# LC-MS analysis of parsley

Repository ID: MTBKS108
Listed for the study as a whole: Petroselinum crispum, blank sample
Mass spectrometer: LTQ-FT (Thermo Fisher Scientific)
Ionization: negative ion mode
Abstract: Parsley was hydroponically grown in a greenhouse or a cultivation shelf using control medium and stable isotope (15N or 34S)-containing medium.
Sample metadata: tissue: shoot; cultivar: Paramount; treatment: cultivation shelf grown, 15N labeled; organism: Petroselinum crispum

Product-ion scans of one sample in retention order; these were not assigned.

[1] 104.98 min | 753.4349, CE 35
mass=433.329, height=6; mass=487.348, height=4; mass=701.679, height=100; mass=711.553, height=7; mass=723.211, height=5.

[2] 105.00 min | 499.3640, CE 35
mass=187.157, height=20; mass=243.182, height=35; mass=255.322, height=100; mass=261.133, height=72.

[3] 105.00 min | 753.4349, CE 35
mass=410.986, height=54; mass=710.732, height=62; mass=711.661, height=51; mass=716.445, height=53; mass=717.365, height=44; mass=717.971, height=52; mass=735.618, height=63; mass=736.610, height=100; mass=739.459, height=45; mass=751.630, height=49.

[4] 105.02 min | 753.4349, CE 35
mass=635.628, height=4; mass=701.781, height=100; mass=709.461, height=6; mass=711.620, height=5; mass=719.290, height=5.

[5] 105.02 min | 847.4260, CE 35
mass=561.623, height=49; mass=627.721, height=38; mass=669.530, height=100; mass=733.534, height=38; mass=759.190, height=67; mass=788.963, height=49; mass=800.811, height=40; mass=803.177, height=52; mass=815.011, height=47; mass=829.939, height=55.

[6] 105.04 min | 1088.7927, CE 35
mass=758.440, height=16; mass=790.236, height=5; mass=1042.840, height=25; mass=1043.770, height=100.

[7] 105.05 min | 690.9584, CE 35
mass=619.591, height=100.

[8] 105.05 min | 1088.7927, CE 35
mass=712.659, height=11; mass=994.336, height=57; mass=1044.729, height=100; mass=1062.168, height=19.

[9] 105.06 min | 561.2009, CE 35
mass=391.865, height=20; mass=463.473, height=34; mass=514.941, height=24; mass=517.011, height=100.

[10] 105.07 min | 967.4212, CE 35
mass=877.103, height=57; mass=920.597, height=100; mass=939.655, height=26; mass=943.645, height=39; mass=950.213, height=43.

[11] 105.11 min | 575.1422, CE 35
mass=457.251, height=5; mass=501.190, height=20; mass=519.163, height=5; mass=530.586, height=14; mass=531.201, height=100.

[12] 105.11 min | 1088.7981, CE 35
mass=587.287, height=7; mass=712.541, height=6; mass=758.676, height=4; mass=759.463, height=13; mass=791.654, height=4; mass=907.861, height=6; mass=999.315, height=5; mass=1003.631, height=10; mass=1043.606, height=100.

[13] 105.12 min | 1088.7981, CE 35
mass=612.257, height=20; mass=759.848, height=6; mass=832.613, height=16; mass=944.587, height=18; mass=963.429, height=7; mass=986.719, height=11; mass=1000.742, height=19; mass=1043.514, height=82; mass=1044.857, height=100; mass=1072.271, height=11.

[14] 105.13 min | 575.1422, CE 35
mass=501.179, height=12; mass=502.216, height=21; mass=520.138, height=4; mass=530.537, height=6; mass=531.176, height=98; mass=532.162, height=100.

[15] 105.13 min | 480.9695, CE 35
mass=334.904, height=88; mass=336.914, height=34; mass=391.980, height=11; mass=434.464, height=30; mass=435.408, height=13; mass=436.798, height=100; mass=437.421, height=9; mass=448.517, height=10; mass=462.735, height=22; mass=471.744, height=22.

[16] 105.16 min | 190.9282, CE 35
mass=146.841, height=100.

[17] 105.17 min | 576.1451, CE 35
mass=486.790, height=7; mass=488.209, height=5; mass=501.214, height=7; mass=502.192, height=14; mass=502.919, height=8; mass=529.952, height=8; mass=531.140, height=28; mass=532.240, height=100.

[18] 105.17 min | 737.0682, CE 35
mass=591.198, height=100; mass=646.679, height=11; mass=647.316, height=6; mass=663.686, height=16; mass=674.987, height=7; mass=690.730, height=20; mass=692.552, height=24; mass=693.523, height=9; mass=713.858, height=11; mass=714.682, height=12.

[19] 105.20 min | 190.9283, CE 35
mass=146.873, height=100.

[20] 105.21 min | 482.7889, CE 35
mass=190.931, height=5; mass=336.198, height=10; mass=336.909, height=100; mass=409.072, height=4; mass=437.065, height=6; mass=438.229, height=9; mass=438.919, height=8; mass=461.003, height=6; mass=464.673, height=4.

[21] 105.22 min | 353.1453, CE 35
mass=161.014, height=7; mass=191.034, height=8; mass=218.916, height=5; mass=221.027, height=100; mass=262.843, height=69; mass=264.932, height=7; mass=308.926, height=22; mass=320.747, height=4; mass=334.749, height=17.

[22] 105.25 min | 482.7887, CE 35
mass=336.843, height=100; mass=394.815, height=5; mass=436.873, height=5; mass=438.158, height=9; mass=438.933, height=12; mass=452.273, height=5; mass=460.091, height=4.

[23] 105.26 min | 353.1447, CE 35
mass=161.009, height=8; mass=221.124, height=100; mass=262.892, height=78; mass=265.033, height=8; mass=308.941, height=22; mass=310.150, height=5; mass=326.070, height=4; mass=333.934, height=4; mass=334.906, height=34.

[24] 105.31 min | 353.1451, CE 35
mass=161.032, height=9; mass=190.993, height=10; mass=221.178, height=100; mass=262.846, height=89; mass=264.893, height=12; mass=291.066, height=9; mass=306.896, height=8; mass=309.016, height=33; mass=334.847, height=67; mass=335.677, height=7.

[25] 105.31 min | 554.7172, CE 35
mass=408.866, height=33; mass=462.111, height=49; mass=463.317, height=10; mass=480.771, height=100; mass=498.792, height=8; mass=501.138, height=9; mass=507.391, height=13; mass=510.693, height=16; mass=518.365, height=11; mass=536.625, height=19.

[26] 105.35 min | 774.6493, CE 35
mass=482.791, height=46; mass=628.609, height=100; mass=684.808, height=65; mass=728.978, height=35; mass=730.058, height=29; mass=746.497, height=39; mass=751.672, height=29; mass=753.235, height=26; mass=756.451, height=35; mass=761.050, height=28.

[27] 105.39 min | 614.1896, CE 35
mass=523.845, height=61; mass=524.821, height=35; mass=545.676, height=38; mass=567.782, height=28; mass=569.733, height=100; mass=570.787, height=88; mass=583.783, height=32; mass=584.989, height=26; mass=591.507, height=26; mass=596.662, height=26.

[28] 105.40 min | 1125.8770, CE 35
mass=934.352, height=46; mass=978.492, height=33; mass=979.471, height=26; mass=1006.499, height=18; mass=1009.326, height=47; mass=1035.319, height=45; mass=1036.925, height=100; mass=1084.345, height=63; mass=1088.211, height=24; mass=1107.393, height=33.

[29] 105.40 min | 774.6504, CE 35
mass=482.764, height=58; mass=628.680, height=100; mass=684.789, height=29; mass=700.554, height=69; mass=728.488, height=41; mass=729.375, height=58; mass=730.229, height=64; mass=737.572, height=46; mass=751.350, height=37; mass=752.233, height=82.

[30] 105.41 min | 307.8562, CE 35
mass=217.975, height=4; mass=263.231, height=16; mass=263.939, height=100; mass=289.772, height=19.

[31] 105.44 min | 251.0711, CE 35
mass=160.977, height=6; mass=183.093, height=5; mass=189.113, height=7; mass=205.001, height=10; mass=206.947, height=100; mass=218.165, height=6; mass=222.939, height=13; mass=225.117, height=8; mass=232.814, height=25.

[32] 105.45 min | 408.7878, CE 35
mass=320.810, height=9; mass=322.875, height=5; mass=334.758, height=6; mass=362.230, height=5; mass=362.861, height=20; mass=364.213, height=9; mass=364.889, height=100; mass=372.746, height=4; mass=386.903, height=5; mass=390.475, height=5.

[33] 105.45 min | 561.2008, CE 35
mass=487.898, height=48; mass=514.963, height=74; mass=516.611, height=96; mass=517.497, height=100; mass=518.916, height=50; mass=525.371, height=79; mass=533.965, height=36; mass=537.265, height=53; mass=539.082, height=45; mass=551.239, height=40.

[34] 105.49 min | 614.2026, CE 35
mass=523.852, height=71; mass=562.841, height=34; mass=567.828, height=22; mass=568.913, height=46; mass=569.846, height=100; mass=570.738, height=45; mass=577.811, height=23; mass=586.757, height=17; mass=590.841, height=36; mass=591.962, height=50.

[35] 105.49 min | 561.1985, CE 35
mass=471.208, height=66; mass=486.708, height=66; mass=514.587, height=59; mass=515.618, height=44; mass=516.723, height=100; mass=517.807, height=66; mass=530.407, height=48; mass=538.820, height=74; mass=539.849, height=43; mass=542.720, height=42.

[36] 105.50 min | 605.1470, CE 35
mass=269.182, height=83; mass=530.328, height=48; mass=531.889, height=81; mass=545.320, height=61; mass=558.492, height=39; mass=560.593, height=87; mass=561.681, height=100; mass=563.183, height=70; mass=581.741, height=46; mass=586.993, height=78.

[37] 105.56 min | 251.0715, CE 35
mass=161.141, height=7; mass=162.809, height=5; mass=198.023, height=6; mass=206.886, height=100; mass=207.823, height=18; mass=232.963, height=44.

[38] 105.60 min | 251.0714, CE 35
mass=112.038, height=7; mass=176.978, height=11; mass=200.944, height=8; mass=204.808, height=10; mass=206.884, height=100; mass=220.963, height=18; mass=223.178, height=8; mass=233.859, height=8.

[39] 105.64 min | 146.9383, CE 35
mass=102.796, height=100.

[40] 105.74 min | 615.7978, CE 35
mass=469.716, height=19; mass=525.909, height=21; mass=529.137, height=28; mass=544.197, height=20; mass=570.080, height=43; mass=571.764, height=100; mass=572.731, height=19; mass=580.009, height=17; mass=586.242, height=18; mass=594.210, height=37.

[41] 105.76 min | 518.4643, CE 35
mass=455.919, height=27; mass=474.136, height=56; mass=474.746, height=100; mass=475.769, height=27; mass=487.650, height=41; mass=488.846, height=32; mass=495.148, height=20; mass=496.452, height=34; mass=501.011, height=19; mass=503.668, height=19.

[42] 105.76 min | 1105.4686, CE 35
mass=863.611, height=40; mass=894.132, height=28; mass=959.396, height=58; mass=1016.671, height=37; mass=1017.291, height=29; mass=1060.245, height=55; mass=1075.292, height=23; mass=1077.754, height=25; mass=1085.890, height=100; mass=1087.398, height=14.

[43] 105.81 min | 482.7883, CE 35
mass=336.893, height=100; mass=377.283, height=5; mass=394.329, height=6; mass=408.305, height=6; mass=438.804, height=24; mass=459.169, height=13; mass=460.201, height=10; mass=462.374, height=5; mass=467.743, height=9; mass=473.107, height=14.

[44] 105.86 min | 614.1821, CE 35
mass=523.716, height=58; mass=524.673, height=36; mass=539.592, height=48; mass=569.741, height=100; mass=570.709, height=77; mass=572.116, height=47; mass=587.762, height=58; mass=590.720, height=47; mass=596.558, height=69; mass=605.627, height=53.

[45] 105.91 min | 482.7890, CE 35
mass=293.067, height=10; mass=336.933, height=100; mass=395.070, height=6; mass=437.998, height=6; mass=438.874, height=12; mass=445.885, height=7; mass=447.114, height=6; mass=455.999, height=7; mass=464.519, height=15; mass=469.123, height=6.

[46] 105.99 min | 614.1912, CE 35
mass=467.954, height=34; mass=508.511, height=27; mass=523.564, height=40; mass=539.905, height=25; mass=568.042, height=30; mass=569.731, height=100; mass=570.798, height=98; mass=587.484, height=50; mass=591.705, height=45; mass=592.715, height=50.

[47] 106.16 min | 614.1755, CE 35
mass=322.108, height=21; mass=523.757, height=39; mass=568.709, height=36; mass=569.973, height=100; mass=570.723, height=28; mass=576.443, height=35; mass=583.322, height=39; mass=591.469, height=28; mass=592.475, height=29; mass=604.980, height=28.

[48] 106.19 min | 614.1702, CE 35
mass=539.965, height=26; mass=541.628, height=33; mass=559.486, height=38; mass=569.597, height=100; mass=570.571, height=31; mass=583.743, height=21; mass=591.625, height=44; mass=595.661, height=21; mass=600.527, height=54; mass=601.185, height=24.

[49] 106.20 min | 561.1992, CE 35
mass=489.868, height=26; mass=491.115, height=38; mass=514.711, height=34; mass=516.023, height=87; mass=517.070, height=94; mass=525.496, height=69; mass=529.644, height=34; mass=532.067, height=35; mass=539.404, height=100; mass=542.729, height=55.

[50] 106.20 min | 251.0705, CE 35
mass=101.052, height=9; mass=178.904, height=10; mass=205.007, height=16; mass=206.839, height=100; mass=209.818, height=5; mass=223.069, height=17; mass=224.852, height=30; mass=232.798, height=46; mass=233.972, height=17; mass=235.193, height=10.

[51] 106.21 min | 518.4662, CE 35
mass=386.117, height=27; mass=386.823, height=23; mass=446.025, height=29; mass=473.193, height=84; mass=474.087, height=48; mass=475.841, height=50; mass=487.554, height=100; mass=488.666, height=32; mass=496.057, height=96; mass=509.035, height=22.

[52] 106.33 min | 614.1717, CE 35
mass=469.806, height=47; mass=523.722, height=43; mass=551.704, height=42; mass=568.807, height=100; mass=569.938, height=74; mass=583.720, height=68; mass=585.462, height=95; mass=592.048, height=75; mass=595.150, height=71; mass=596.957, height=46.
